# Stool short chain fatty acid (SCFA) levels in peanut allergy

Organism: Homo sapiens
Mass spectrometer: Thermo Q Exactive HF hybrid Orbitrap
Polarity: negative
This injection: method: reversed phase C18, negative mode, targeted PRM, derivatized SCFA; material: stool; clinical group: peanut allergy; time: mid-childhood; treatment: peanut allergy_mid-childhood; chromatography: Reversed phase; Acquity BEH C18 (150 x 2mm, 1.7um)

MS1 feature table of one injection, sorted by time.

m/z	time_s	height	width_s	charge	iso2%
407.035	577	8.6e3	5	-	-
375.009	577	8.3e3	2	-	-
429.001	577	7.6e3	5	-	-
181.009	577	7.3e3	6	-	-
469.013	577	6.6e3	2	-	-
171.980	578	2.7e4	4	-	-
261.099	578	2.0e4	3	-	-
307.105	578	2.0e4	3	-	-
151.039	578	1.4e4	20	-	-
379.004	578	1.0e4	16	-	-
409.051	578	7.0e3	2	-	-
235.991	578	1.9e4	9	-	-
203.844	578	8.6e3	7	-	-
187.941	578	8.1e3	6	-	-
371.001	578	3.5e4	3	-	-
207.005	578	8.6e3	6	-	-
208.984	578	7.9e3	11	-	-
434.991	578	7.1e3	3	-	-
242.176	578	1.2e4	21	-	-
261.000	578	8.7e3	5	-	-
174.997	578	6.7e3	3	-	-
254.892	578	6.3e3	3	-	-
234.984	578	6.1e3	1	-	-
375.878	579	8.1e3	12	-	-
196.984	579	7.6e3	6	-	-
259.856	579	7.2e3	3	-	-
195.006	579	6.7e3	2	-	-
377.024	579	9.6e3	4	-	-
259.068	579	8.2e3	2	-	-
187.038	579	8.2e3	4	-	-
216.013	579	6.7e3	2	-	-
237.077	579	1.3e4	3	-	-
187.888	579	9.4e3	13	-	-
195.005	580	9.1e3	13	-	-
217.009	580	8.5e3	11	-	-
437.276	580	2.0e4	12	-	-
443.866	580	1.1e4	13	-	-
258.981	580	9.5e3	13	-	-
346.998	580	8.5e3	4	-	-
427.021	580	8.1e3	6	-	-
174.926	580	7.7e3	1	-	-
340.204	580	7.2e3	6	-	-
234.912	580	7.2e3	3	-	-
309.100	580	4.0e4	3	-	-
245.005	580	8.6e3	6	-	-
234.158	580	7.5e3	4	-	-
440.133	581	1.5e4	3	-	-
156.894	581	8.2e3	8	-	-
272.899	581	7.9e3	2	-	-
304.918	581	7.8e3	6	-	-
329.007	581	7.1e3	2	-	-
329.234	581	1.5e4	3	-	-
356.024	581	8.8e3	9	-	-
172.830	581	8.5e3	11	-	-
215.013	581	8.3e3	3	-	-
343.003	581	8.2e3	4	-	-
296.891	581	1.1e4	26	-	-
159.981	581	8.3e3	4	-	-
184.889	581	8.1e3	2	-	-
375.009	581	7.2e3	2	-	-
232.945	581	6.9e3	3	-	-
228.903	581	1.1e4	2	-	-
216.937	581	8.6e3	4	-	-
265.067	581	7.2e3	3	-	-
185.003	582	1.3e4	35	-	-
236.979	582	1.0e4	28	-	-
322.887	582	8.0e3	3	-	-
273.919	582	9.4e3	16	-	-
379.157	582	9.2e3	11	-	-
455.015	582	9.0e3	5	-	-
366.984	582	8.1e3	2	-	-
349.030	582	7.4e3	9	-	-
306.982	582	6.8e3	4	-	-
464.302	582	1.5e4	2	-	-
317.831	582	6.5e3	3	-	-
441.021	582	6.3e3	2	-	-
235.098	582	9.7e3	5	-	-
279.026	582	6.4e3	2	-	-
435.028	582	6.4e3	2	-	-
231.006	583	2.6e4	18	-	-
289.032	583	1.5e4	32	-	-
265.031	583	1.2e4	15	-	-
199.002	583	8.6e3	7	-	-
174.914	583	8.2e3	4	-	-
174.998	583	1.6e4	6	-	-
226.110	583	1.3e4	53	-	-
212.995	583	1.3e4	38	-	-
193.926	583	9.5e3	2	-	-
392.005	583	7.6e3	7	-	-
242.986	583	7.0e3	2	-	-
431.229	583	9.4e3	2	-	-
429.153	583	7.1e3	1	-	-
225.015	583	2.8e4	23	-	-
282.954	583	9.9e3	8	-	-
153.868	583	7.0e3	6	-	-
245.022	583	6.5e3	3	-	-
261.017	584	2.4e4	12	-	-
286.976	584	1.8e4	10	-	-
287.906	584	7.5e3	7	-	-
459.048	584	6.8e3	2	-	-
